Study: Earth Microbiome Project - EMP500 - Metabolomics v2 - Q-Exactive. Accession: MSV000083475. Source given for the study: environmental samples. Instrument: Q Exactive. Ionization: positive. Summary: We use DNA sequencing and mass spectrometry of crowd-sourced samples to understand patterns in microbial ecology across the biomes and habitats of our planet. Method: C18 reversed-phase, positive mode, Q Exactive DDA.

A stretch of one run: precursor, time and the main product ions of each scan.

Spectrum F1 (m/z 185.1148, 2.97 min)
84.960|34  88.011|6  96.854|6  162.007|13  185.115|100

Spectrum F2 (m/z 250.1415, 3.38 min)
174.135|4  208.944|4  216.904|3  218.881|3  232.169|11  246.061|3  250.141|100

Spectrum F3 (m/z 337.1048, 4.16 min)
143.107|11  281.822|6  337.105|100

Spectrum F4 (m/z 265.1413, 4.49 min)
57.070|3  74.899|4  265.141|100

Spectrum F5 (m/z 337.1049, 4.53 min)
54.907|5  64.978|6  281.100|40  337.104|100

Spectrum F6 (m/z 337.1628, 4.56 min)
57.070|5  64.978|5  177.091|6  208.215|5  209.161|5  237.109|6  243.797|5  281.100|100  318.239|5  337.164|12

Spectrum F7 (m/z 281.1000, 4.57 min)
57.070|11  82.945|7  221.154|11  237.110|8  263.165|7  281.100|100

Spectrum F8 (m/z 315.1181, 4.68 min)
62.982|100  167.209|2  212.042|3  253.117|13  259.128|3  271.128|9  274.275|2  315.119|16

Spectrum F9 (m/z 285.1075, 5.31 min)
62.982|2  77.969|100  107.049|3  172.047|37  200.041|5  228.037|60  229.043|2  241.118|34  267.122|2  285.107|84

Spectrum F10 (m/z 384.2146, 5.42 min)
162.134|2  187.073|30  187.098|3  201.088|3  202.096|70  203.104|6  205.107|6  233.875|2  356.220|6  384.214|100

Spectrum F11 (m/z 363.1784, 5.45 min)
62.933|5  90.977|19  151.912|6  172.139|7  209.135|5  247.061|6  258.208|6  277.145|7  363.178|100

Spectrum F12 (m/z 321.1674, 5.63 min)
57.070|31  97.029|14  219.103|10  233.119|11  235.096|23  261.149|14  265.107|100  275.201|7  303.162|27  303.193|9

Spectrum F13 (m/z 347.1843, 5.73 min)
57.070|77  189.090|10  207.101|23  209.118|11  245.153|14  263.163|20  265.180|8  273.112|13  291.159|17  347.183|100

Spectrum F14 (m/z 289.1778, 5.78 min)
57.070|12  90.977|92  220.935|20  233.116|8  289.178|100

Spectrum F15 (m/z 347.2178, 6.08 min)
57.070|5  85.026|13  231.099|6  235.094|3  258.158|4  287.162|11  291.157|6  301.177|19  319.189|4  347.219|100

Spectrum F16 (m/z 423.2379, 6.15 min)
57.070|100  117.084|3  153.091|3  191.106|4  235.097|13  295.190|7  321.170|7  401.490|3  423.240|18

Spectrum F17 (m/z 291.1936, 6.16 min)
50.912|2  55.055|3  57.070|11  203.089|4  235.095|13  249.185|13  267.092|3  291.192|100

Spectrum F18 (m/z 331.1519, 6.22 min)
57.070|7  64.978|5  87.869|2  218.276|3  257.117|4  269.189|4  289.181|3  290.183|4  313.180|14  331.152|100

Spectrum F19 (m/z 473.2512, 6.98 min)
57.070|54  64.978|12  200.952|12  201.089|12  287.162|20  289.179|20  299.161|21  300.169|14  413.229|100  473.249|66

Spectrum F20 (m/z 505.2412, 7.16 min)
57.070|12  95.085|4  135.080|4  137.096|10  181.086|15  263.164|4  307.154|23  319.152|100  449.177|6  505.238|52

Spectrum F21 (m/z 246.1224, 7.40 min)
62.958|2  231.099|100  246.122|59

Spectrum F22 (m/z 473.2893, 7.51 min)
57.070|87  64.978|9  233.154|8  259.097|12  285.147|7  287.162|11  315.159|100  343.226|9  371.221|21  399.216|6

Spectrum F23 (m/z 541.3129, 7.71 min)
57.070|8  64.978|26  200.952|44  204.075|6  248.769|6  501.240|7  501.360|5  521.115|6  541.312|100

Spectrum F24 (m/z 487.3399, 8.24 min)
57.070|29  175.076|4  231.137|4  287.201|10  301.215|2  329.211|13  343.263|100  385.273|7  451.321|2  469.332|5

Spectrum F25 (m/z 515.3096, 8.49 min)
57.070|12  110.052|1  314.997|2  367.261|3  368.265|11  401.206|11  408.750|2  441.257|3  454.340|22  515.310|100

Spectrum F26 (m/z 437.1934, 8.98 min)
57.070|24  147.149|6  178.967|7  233.153|18  233.190|7  269.155|8  297.221|7  381.278|13  437.192|100

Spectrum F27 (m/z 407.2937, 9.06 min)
57.070|9  148.976|7  278.064|7  295.170|21  340.721|7  343.149|7  351.230|21  351.266|16  379.298|9  407.296|100

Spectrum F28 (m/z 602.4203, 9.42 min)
57.070|62  173.083|11  294.150|44  331.129|6  350.212|100  404.223|7  406.274|47  435.457|6  460.282|11  516.342|8

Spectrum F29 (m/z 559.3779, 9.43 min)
57.070|100  302.897|7  363.192|10  389.207|8  445.270|8  446.246|7  447.252|8  473.304|8  478.866|8  502.302|8

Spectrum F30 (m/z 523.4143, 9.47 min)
57.070|100  139.075|7  158.201|6  172.961|7  268.745|7  340.740|7  375.669|7  381.278|13  432.748|8  437.342|53
